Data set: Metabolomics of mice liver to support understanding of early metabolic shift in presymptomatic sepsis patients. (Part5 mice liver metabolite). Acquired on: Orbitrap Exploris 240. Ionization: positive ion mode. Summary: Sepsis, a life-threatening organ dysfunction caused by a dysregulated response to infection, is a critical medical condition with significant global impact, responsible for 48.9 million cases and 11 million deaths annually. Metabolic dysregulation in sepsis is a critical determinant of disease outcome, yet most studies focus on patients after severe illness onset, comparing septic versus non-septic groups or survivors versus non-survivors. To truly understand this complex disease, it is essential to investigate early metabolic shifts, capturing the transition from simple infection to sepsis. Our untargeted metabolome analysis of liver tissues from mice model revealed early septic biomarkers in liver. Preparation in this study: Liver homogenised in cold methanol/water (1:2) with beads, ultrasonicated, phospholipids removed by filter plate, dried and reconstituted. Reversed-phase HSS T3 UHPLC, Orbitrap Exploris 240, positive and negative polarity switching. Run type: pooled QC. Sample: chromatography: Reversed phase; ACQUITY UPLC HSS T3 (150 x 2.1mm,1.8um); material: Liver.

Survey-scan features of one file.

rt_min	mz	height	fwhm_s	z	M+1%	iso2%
7.46	857.303	7.2e5	5	-	-	-
7.47	309.227	1.1e6	5	-	-	-
7.47	203.086	7.4e5	13	-	-	-
7.47	743.390	6.9e5	6	-	-	-
7.49	826.539	1.1e6	5	-	-	-
7.50	758.362	7.3e5	5	-	-	-
7.50	797.862	6.9e5	6	-	-	-
7.51	703.635	9.1e5	3	-	-	-
7.53	155.107	6.1e5	5	-	-	-
7.53	293.196	4.6e5	3	-	-	-
7.54	752.049	2.5e5	5	-	-	-
7.55	212.164	1.3e6	3	-	-	-
7.56	236.072	9.1e5	3	-	-	-
7.57	158.027	9.3e5	3	-	-	-
7.57	197.151	6.1e5	3	-	-	-
7.57	170.118	2.7e5	11	-	-	-
7.59	268.188	1.1e6	2	-	-	-
7.59	236.162	5.9e5	3	-	-	-
7.59	109.065	5.3e5	4	-	-	-
7.59	83.086	4.4e5	4	-	-	-
7.59	151.112	3.6e5	3	-	-	-
7.60	347.170	1.1e6	3	-	-	-
7.60	227.127	2.5e5	5	-	-	-
7.61	207.138	5.6e5	3	-	-	-
7.62	216.196	9.0e5	2	-	-	-
7.62	225.110	5.9e5	3	-	-	-
7.62	238.179	4.6e5	5	-	-	-
7.62	185.117	4.2e5	7	-	-	-
7.64	527.330	9.1e5	3	-	-	-
7.64	483.304	8.8e5	3	-	-	-
7.64	505.317	8.5e5	3	-	-	-
7.65	381.254	1.2e6	3	-	-	-
7.66	223.133	1.3e6	2	-	-	-
7.66	205.143	1.2e6	3	-	-	-
7.66	205.122	7.1e5	3	-	-	-
7.66	241.141	5.6e5	3	-	-	-
7.66	187.133	3.9e5	3	-	-	-
7.66	201.148	3.2e5	6	-	-	-
7.66	169.122	2.8e5	10	-	-	-
7.67	257.222	1.4e6	3	-	-	-
7.67	337.116	8.8e5	3	-	-	-
7.67	315.134	6.7e5	3	-	-	-
7.67	186.149	5.6e5	5	-	-	-
7.67	256.191	2.5e5	4	-	-	-
7.69	163.075	8.6e5	3	-	-	-
7.69	311.183	2.6e5	3	-	-	-
7.69	353.266	2.5e5	4	-	-	-
7.69	183.102	2.2e5	7	-	-	-
7.70	384.296	4.9e5	4	-	-	-
7.70	367.269	4.4e5	3	-	-	-
7.72	217.122	9.4e5	3	-	-	-
7.72	267.195	4.4e5	3	-	-	-
7.73	273.110	6.2e5	3	-	-	-
7.73	759.754	2.6e5	5	-	-	-
7.73	164.984	2.4e5	5	-	-	-
7.74	378.212	1.3e6	3	-	-	-
7.74	495.224	1.3e6	3	-	-	-
7.74	226.951	2.2e5	66	-	-	-
7.75	95.086	6.7e5	6	-	-	-
7.75	199.180	4.6e5	6	-	-	-
7.76	107.049	1.2e6	3	-	-	-
7.76	242.212	1.1e6	3	-	-	-
7.76	177.055	1.1e6	3	-	-	-
7.76	227.212	7.3e5	3	-	-	-
7.76	249.149	5.2e5	4	-	-	-
7.76	235.133	3.6e5	7	-	-	-
7.76	246.222	3.4e5	3	-	-	-
7.77	109.101	1.1e6	5	-	-	-
7.77	123.117	2.4e5	22	-	-	-
7.78	241.178	5.5e5	3	-	-	-
7.78	255.158	4.5e5	7	-	-	-
7.79	195.138	3.1e5	26	-	-	-
7.81	217.143	3.1e5	3	-	-	-
7.81	123.080	2.1e5	24	-	-	-
7.82	346.222	7.0e5	3	-	-	-
7.82	191.164	5.0e5	3	-	-	-
7.82	219.138	3.9e5	4	-	-	-
7.82	269.174	2.2e5	16	-	-	-
7.83	225.043	1.3e6	3	-	-	-
7.83	264.055	9.9e5	3	-	-	-
7.83	237.079	9.9e5	2	-	-	-
7.83	211.133	1.8e5	3	-	-	-
7.83	253.180	1.7e5	3	-	-	-
7.84	237.157	7.0e5	3	-	-	-
7.84	240.196	5.4e5	3	-	-	-
7.84	215.164	4.6e5	5	-	-	-
7.84	241.141	4.2e5	3	-	-	-
7.84	183.138	2.7e5	10	-	-	-
7.84	201.149	2.5e5	3	-	-	-
7.84	212.165	1.7e5	5	-	-	-
7.84	200.164	1.4e5	4	-	-	-
7.85	265.104	1.0e6	3	-	-	-
7.85	170.154	7.6e5	3	-	-	-
7.85	308.170	5.3e5	4	-	-	-
7.85	137.132	3.0e5	3	-	-	-
7.85	382.837	2.2e5	59	-	-	-
7.86	317.243	6.7e5	3	-	-	-
7.86	81.070	5.5e5	4	-	-	-
7.86	237.147	4.6e5	5	-	-	-
7.86	102.091	3.6e5	5	-	-	-
7.86	100.076	2.9e5	8	-	-	-
7.86	185.154	2.2e5	6	-	-	-
7.87	281.174	2.2e5	9	-	-	-
7.87	267.925	1.7e5	6	-	-	-
7.87	169.086	1.5e5	11	-	-	-
7.88	534.254	1.0e6	3	-	-	-
7.88	98.984	7.0e5	3	-	-	-
7.88	350.987	6.6e5	3	-	-	-
7.88	348.990	6.4e5	3	-	-	-
7.88	254.994	6.1e5	3	-	-	-
7.88	176.989	5.6e5	3	-	-	-
7.88	304.894	4.1e5	76	-	-	-
7.88	268.238	2.0e5	3	-	-	-
7.88	116.107	1.7e5	56	-	-	-
7.89	244.206	3.9e5	3	-	-	-
7.89	203.081	1.5e5	6	-	-	-
7.89	153.127	1.4e5	10	-	-	-
7.90	207.174	1.9e5	12	-	-	-
7.93	202.180	6.7e5	3	-	-	-
7.93	197.154	3.3e5	19	-	-	-
7.93	369.384	2.4e5	16	-	-	-
7.93	267.195	2.4e5	18	-	-	-
7.93	196.170	1.9e5	82	-	-	-
7.93	145.967	1.3e5	7	-	-	-
7.94	242.212	4.9e5	3	-	-	-
7.94	266.139	4.0e5	3	-	-	-
7.94	210.185	2.7e5	3	-	-	-
7.94	181.159	1.5e5	3	-	-	-
7.95	620.291	8.9e5	3	-	-	-
7.96	396.274	3.3e5	3	-	-	-
7.96	186.149	1.2e5	5	-	-	-
7.98	81.070	1.4e6	3	-	-	-
7.98	139.148	1.3e6	3	-	-	-
7.98	179.107	5.8e5	3	-	-	-
7.98	309.204	5.6e5	5	-	-	-
7.98	97.101	5.5e5	3	-	-	-
7.98	177.127	4.8e5	4	-	-	-
7.98	135.080	3.7e5	3	-	-	-
7.98	277.179	3.3e5	4	-	-	-
7.98	187.148	3.1e5	4	-	-	-
7.98	205.159	2.9e5	4	-	-	-
7.98	71.086	1.4e5	52	-	-	-
7.99	427.317	2.8e5	3	-	-	-
7.99	382.295	2.0e5	3	-	-	-
8.00	376.298	6.6e5	19	-	-	-
8.00	213.148	2.9e5	14	-	-	-
8.00	223.169	2.9e5	16	-	-	-
8.00	277.201	2.1e5	3	-	-	-
8.00	174.128	1.7e5	53	-	-	-
8.00	301.141	1.5e5	45	-	-	-
8.01	209.154	1.2e6	3	-	-	-
8.01	225.196	1.2e6	3	-	-	-
8.01	228.268	7.5e5	3	-	-	-
8.01	339.214	2.5e5	3	-	-	-
8.01	307.188	2.5e5	3	-	-	-
8.01	241.143	2.0e5	3	-	-	-
8.02	295.190	5.0e5	3	-	-	-
8.02	318.281	4.2e5	3	-	-	-
8.02	490.265	4.0e5	3	-	-	-
8.02	285.206	2.6e5	7	-	-	-
8.02	297.242	2.5e5	4	-	-	-
8.02	136.022	1.5e5	47	-	-	-
8.04	299.062	4.2e5	7	-	-	-
8.04	446.238	3.5e5	3	-	-	-
8.04	236.907	3.0e5	76	-	-	-
8.04	313.077	2.0e5	7	-	-	-
8.04	450.825	1.8e5	52	-	-	-
8.04	287.233	1.7e5	3	-	-	-
8.04	278.888	1.5e5	53	-	-	-
8.04	388.254	1.4e5	46	-	-	-
8.04	227.127	1.3e5	16	-	-	-
8.05	198.185	3.6e5	5	-	-	-
8.05	213.185	2.1e5	16	-	-	-
8.05	759.572	1.8e5	18	-	-	-
8.05	249.148	1.6e5	8	-	-	-
8.05	90.091	1.3e5	16	-	-	-
8.06	288.290	1.0e6	6	-	-	-
8.06	258.206	4.9e5	3	-	-	-
8.06	169.122	1.4e5	26	-	-	-
8.07	227.201	7.1e5	4	-	-	-
8.07	384.275	2.9e5	5	-	-	-
8.07	210.185	2.9e5	5	-	-	-
8.07	782.571	1.8e5	7	-	-	-
8.07	117.091	1.7e5	24	-	-	-
8.08	302.269	1.2e6	3	-	-	-
8.08	381.298	4.3e5	59	-	-	-
8.08	119.086	4.0e5	3	-	-	-
8.08	437.193	3.8e5	3	-	-	-
8.08	173.154	3.6e5	5	-	-	-
8.08	319.175	3.4e5	3	-	-	-
8.08	271.188	3.3e5	4	-	-	-
8.08	184.170	3.2e5	3	-	-	-
8.08	251.173	2.5e5	3	-	-	-
8.08	115.112	2.3e5	3	-	-	-
8.08	217.106	1.5e5	43	-	-	-
8.08	281.247	1.4e5	61	-	-	-
8.08	325.200	1.2e5	3	-	-	-
8.09	616.177	1.1e6	3	1	31	-
8.09	219.138	8.3e5	3	-	-	-
8.09	620.363	4.2e5	3	-	-	-
